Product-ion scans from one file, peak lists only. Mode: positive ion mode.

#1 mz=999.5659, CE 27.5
strong (>30%): 733.5016 735.5168 999.5653
medium (5-30%): 287.0375 289.0530 751.5145 955.5755
weak (<5%): 79.0550 81.0707 91.0551 93.0706 95.0861 121.1018 245.0646 559.2902 734.5034 736.5233 913.5647 956.5831

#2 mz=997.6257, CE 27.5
strong (>30%): 184.0734
medium (5-30%): 86.0971 125.0001 520.3400
weak (<5%): 71.0737 98.9847 104.1074 502.3297

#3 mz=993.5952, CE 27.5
strong (>30%): 184.0735
medium (5-30%): 86.0971 125.0001 518.3246
weak (<5%): 71.0739 98.9847 104.1075 500.3127

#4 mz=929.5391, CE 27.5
strong (>30%): 929.5390
weak (<5%): 240.1891 245.1155 477.2261 491.2798 581.3735

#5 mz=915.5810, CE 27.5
strong (>30%): 915.5807
medium (5-30%): 737.5327
weak (<5%): 70.0837 76.0038 81.0707 93.0707 154.9680 179.8081 203.0523 236.8566 282.2753 335.7362 735.5165 738.5408

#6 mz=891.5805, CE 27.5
strong (>30%): 475.3031 891.5807
medium (5-30%): 439.2664 473.2896
weak (<5%): 70.0658 81.0705 109.1020 117.0909 137.8446 242.0442 441.2825 664.1983 767.9725

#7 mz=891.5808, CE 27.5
strong (>30%): 891.5804
medium (5-30%): 713.5325
weak (<5%): 81.0706 91.0549 95.0862 201.0385 203.0530 423.2719 475.3051 711.5175 714.5375

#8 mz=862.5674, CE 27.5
strong (>30%): 70.0659 116.0709

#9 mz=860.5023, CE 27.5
strong (>30%): 136.0619
weak (<5%): 67.0551 79.0549 81.0342 81.0705 91.0549 93.0705 95.0861 267.1593 335.2583 698.4488 860.4995

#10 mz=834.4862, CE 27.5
strong (>30%): 136.0619
weak (<5%): 67.0551 81.0342 81.0706 95.0861 267.1593 309.2424 501.3582 672.4340 834.4855

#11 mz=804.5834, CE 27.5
strong (>30%): 60.0453 318.3005
medium (5-30%): 95.0862 282.2792 300.2899
weak (<5%): 56.0504 57.0708 67.0551 69.0708 70.0661 79.0551 81.0706 83.0863 93.0705 97.1018 109.1017 252.2688 264.2684 270.2795 319.3049

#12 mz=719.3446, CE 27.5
strong (>30%): 622.2787
medium (5-30%): 447.2198 475.2134 535.2339 561.2498 621.2703 623.2844
weak (<5%): 59.0500 225.1390 237.1380 417.1690 418.1762 431.1873 432.1935 433.2019 476.2173 503.2058 547.2320 549.2474 562.2563 563.2638

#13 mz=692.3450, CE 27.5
strong (>30%): 546.2866 633.3316 692.3451
medium (5-30%): 59.0501 432.1830 446.1951 460.2133 461.2220 474.2273 488.2441 503.2679 531.2646 532.2736 604.2904 605.3398 618.3081
weak (<5%): 67.0550 69.0708 79.0549 81.0706 91.0550 93.0707 95.0862 107.0862 184.0742 431.1774 447.2122 475.2358 486.2660 489.2555 516.2435 518.2932 533.4208 576.2977 590.3130 634.3370

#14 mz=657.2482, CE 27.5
strong (>30%): 579.2169 639.2373
medium (5-30%): 493.1799 519.1948 607.2115 657.2460
weak (<5%): 55.0551 59.0498 67.0550 79.0549 81.0704 93.0704 95.0861 107.0859 179.1436 303.2310 304.2360 413.1731 427.1907 441.1915 449.1513 463.1677 477.1842 484.2248 487.2133 506.1831 510.1800 534.1778 537.2018 547.1896 551.2211 640.2347

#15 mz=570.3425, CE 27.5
strong (>30%): 70.0659 116.0710

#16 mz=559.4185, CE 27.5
strong (>30%): 559.4187
weak (<5%): 67.0550 79.0549 81.0706 83.0865 91.0553 93.0710 95.0862 105.0706 119.0861 121.1015 131.0854 147.1169 213.1626 246.1566 337.2003 382.0995 515.2503 516.1032

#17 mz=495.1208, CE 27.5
strong (>30%): 119.0193 143.0191 185.0297 213.0246 231.0352 245.0510 333.0667
medium (5-30%): 70.0659 101.0089 113.0088 131.0192 145.0350 155.0191 157.0349 161.0296 167.0190 169.0347 173.0300 187.0458 197.0298 203.0401 213.0726 215.0406 221.0298 225.0245 227.0406 257.0504 261.0468 263.0617 273.0460 275.0618 291.0574 305.0738 315.0562 365.0936 495.1194

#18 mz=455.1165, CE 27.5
strong (>30%): 455.1168
weak (<5%): 102.0414 112.8961 156.0423 202.9928 324.9962 326.1767 355.9106

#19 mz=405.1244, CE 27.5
strong (>30%): 86.0971 98.9759 173.0661 185.0661 203.0765 275.0979 293.1082 405.1237
medium (5-30%): 56.9657 70.0659 72.0816 74.0608 84.0452 84.0816 101.0087 113.0088 116.9862 119.0193 129.0396 131.0193 131.0551 145.0351 147.0509 149.0658 155.0189 159.0504 171.0504 177.0073 177.0616 187.0823 191.0767 195.0186 215.0764 227.0767 289.0223 387.1129

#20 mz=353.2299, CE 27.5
strong (>30%): 353.2298
weak (<5%): 55.0551 58.0660 60.0450 67.0549 79.0550 80.0581 81.0342 81.0706 84.0814 91.0547 93.0704 95.0860 105.0703 107.0498 107.0857 109.1020 119.0860 125.0959 127.0389 131.0863 133.1016 143.0859 145.1013 152.0466 163.1115 169.1013 172.0915 195.0994 204.0548 335.2160

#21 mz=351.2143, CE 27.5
strong (>30%): 351.2143
weak (<5%): 55.0550 67.0549 69.0340 79.0549 81.0705 84.0815 91.0547 93.0704 95.0496 95.0860 105.0702 107.0861 111.0442 119.0857 133.1014 135.1168 145.1010 187.1478 213.0970 231.1070 292.2293 315.1780 333.1946

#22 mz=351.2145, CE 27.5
strong (>30%): 351.2144
weak (<5%): 70.6250 81.0706

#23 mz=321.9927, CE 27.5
strong (>30%): 219.0201 298.9768
medium (5-30%): 177.0096 201.0093 256.9664
weak (<5%): 182.9983 220.0215 238.9557 242.0360 321.9928

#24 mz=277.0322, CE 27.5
strong (>30%): 277.0320
medium (5-30%): 53.0809 216.8140

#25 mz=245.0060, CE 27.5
strong (>30%): 101.0088 104.1075 119.0192 143.0194 157.0349 161.0296 185.0299 203.0406
medium (5-30%): 58.0660 70.0660 94.9303 113.0089 113.0554 126.0040 131.0191 133.0346 140.0247 145.0350 147.0139 155.0190 160.0641 167.0184 173.0298 175.0450 176.0767 177.0780 178.0749 197.0300 199.0466 213.0576 237.0025

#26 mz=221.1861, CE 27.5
strong (>30%): 104.1075
weak (<5%): 60.0817

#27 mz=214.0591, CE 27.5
strong (>30%): 71.0943 103.9939 112.8963 214.0589
medium (5-30%): 102.9369

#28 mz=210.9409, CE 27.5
strong (>30%): 64.4207 71.4935 90.1112 102.6299 120.6217 123.4519 136.6162 156.5900 210.9407

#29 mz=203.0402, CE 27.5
strong (>30%): 82.0145 100.0249 101.0089 119.0193 197.9918
medium (5-30%): 102.0096 118.0352 120.0201 121.0164 137.0298 142.0351 143.0361 161.0296 179.0401 179.9806
weak (<5%): 82.9986 103.0063 138.0307 143.0190 144.0326 156.9752 157.0343 160.0454 162.0310 177.0098 179.0074 180.0395 190.9960 200.0015

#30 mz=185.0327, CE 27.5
strong (>30%): 102.0099 119.0189 120.0201
medium (5-30%): 101.0092 131.0186 149.1309

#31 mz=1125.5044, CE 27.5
strong (>30%): 583.2190 643.2384
medium (5-30%): 425.1627 426.1690 439.1345 441.1930 453.1524 467.1721 468.1779 469.1884 481.1481 495.1652 496.1699 555.2244 584.2219 615.2454 642.2323 644.2396
weak (<5%): 411.1451 412.1536 424.1599 438.1311 440.1901 442.1974 452.1418 454.1601 482.1501 497.1761 509.1815 527.2381 611.2112

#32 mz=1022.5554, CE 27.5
strong (>30%): 136.0619
weak (<5%): 79.0550 81.0342 81.0706 93.0705 267.1593 335.2582 527.3740 698.4489 842.4919 860.5014

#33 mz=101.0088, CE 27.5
strong (>30%): 101.0089
medium (5-30%): 82.9985 83.0149
weak (<5%): 56.9246 59.9995 71.0803

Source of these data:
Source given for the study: Lycium chinense
Mass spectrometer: Q Exactive
Study: Reference metabolome of Lycium chinense, several tissues, redundant spectra removed
